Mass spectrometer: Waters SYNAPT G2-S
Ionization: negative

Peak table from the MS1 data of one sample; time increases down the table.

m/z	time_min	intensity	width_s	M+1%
333.202	2.53	1.8e2	40	-
229.149	2.53	1.6e2	26	-
228.165	2.53	1.5e2	32	-
488.289	2.53	1.3e2	41	-
197.029	2.53	1.3e2	23	-
310.146	2.58	3.3e2	183	-
251.098	2.58	2.6e2	37	-
377.152	2.58	2.4e2	131	-
215.098	2.58	1.9e2	32	-
269.176	2.58	1.9e2	23	-
277.182	2.58	1.7e2	40	-
197.088	2.58	1.6e2	35	-
280.156	2.58	1.5e2	38	-
295.185	2.58	1.5e2	49	-
357.159	2.63	2.9e2	58	-
253.085	2.63	2.0e2	67	-
235.067	2.63	1.5e2	29	-
336.224	2.68	2.2e2	20	-
585.328	2.68	1.6e2	23	-
160.985	2.68	1.6e2	44	-
489.278	2.68	1.4e2	81	-
156.990	2.74	2.2e2	47	-
146.995	2.74	1.8e2	20	-
327.214	2.74	1.4e2	26	-
143.998	2.79	2.2e2	58	-
179.044	2.79	1.9e2	24	-
510.289	2.79	1.8e2	41	-
196.069	2.84	2.4e2	64	-
151.050	2.84	1.8e2	104	-
385.187	2.89	2.8e2	40	-
351.178	2.89	2.7e2	55	-
214.056	2.89	2.5e2	49	-
331.116	2.89	1.7e2	29	-
229.956	2.89	1.4e2	23	-
138.114	2.89	1.3e2	17	-
93.046	2.89	1.3e2	23	-
315.180	2.97	2.5e2	29	-
788.923	2.97	2.4e2	50	-
469.139	2.97	1.8e2	107	-
571.319	2.97	1.3e2	26	-
208.992	3.02	2.3e2	23	-
469.264	3.02	2.1e2	58	-
213.155	3.02	1.8e2	29	-
189.941	3.02	1.5e2	20	-
310.926	3.07	2.8e2	219	-
410.145	3.07	2.4e2	32	-
157.940	3.07	2.1e2	70	-
261.040	3.07	2.0e2	26	-
181.060	3.12	2.5e2	73	-
1065.557	3.12	2.4e2	49	-
365.226	3.12	2.2e2	72	-
514.299	3.17	2.4e2	95	-
398.220	3.17	2.3e2	61	-
181.018	3.17	2.0e2	55	-
275.166	3.17	1.7e2	26	-
179.889	3.17	1.5e2	38	-
84.951	3.17	1.4e2	20	-
190.019	3.17	1.1e2	23	-
353.159	3.22	2.6e2	24	-
473.290	3.22	2.4e2	49	-
313.175	3.22	2.3e2	32	-
238.076	3.22	2.2e2	84	-
197.028	3.22	1.8e2	21	-
331.116	3.22	1.7e2	29	-
251.168	3.22	1.2e2	23	-
187.141	3.27	2.1e2	15	-
85.017	3.27	1.8e2	50	-
243.957	3.27	1.8e2	26	-
738.432	3.27	1.7e2	32	-
1017.571	3.32	2.1e2	44	-
295.175	3.37	2.8e2	110	-
410.150	3.37	2.7e2	216	-
240.029	3.37	2.6e2	163	-
413.181	3.37	1.7e2	46	-
154.024	3.37	1.6e2	29	-
365.155	3.37	1.4e2	26	-
335.183	3.45	3.3e2	367	-
475.153	3.45	3.2e2	90	-
544.285	3.45	2.8e2	67	-
371.235	3.45	2.7e2	84	-
655.383	3.45	2.4e2	43	-
117.939	3.45	2.0e2	93	-
333.201	3.45	1.8e2	67	-
1032.496	3.45	1.8e2	58	-
183.074	3.45	1.5e2	26	-
243.200	3.50	2.8e2	46	-
151.049	3.50	2.4e2	162	-
666.016	3.50	2.3e2	116	-
209.161	3.50	2.2e2	17	-
432.181	3.50	2.0e2	151	-
354.196	3.50	2.0e2	116	-
171.112	3.50	1.8e2	17	-
600.341	3.50	1.6e2	18	-
409.136	3.50	1.5e2	23	-
313.171	3.55	3.3e2	87	-
391.240	3.55	2.6e2	148	-
193.097	3.55	2.3e2	47	-
433.318	3.55	2.2e2	75	-
449.274	3.55	2.0e2	40	-
199.857	3.55	1.3e2	38	-
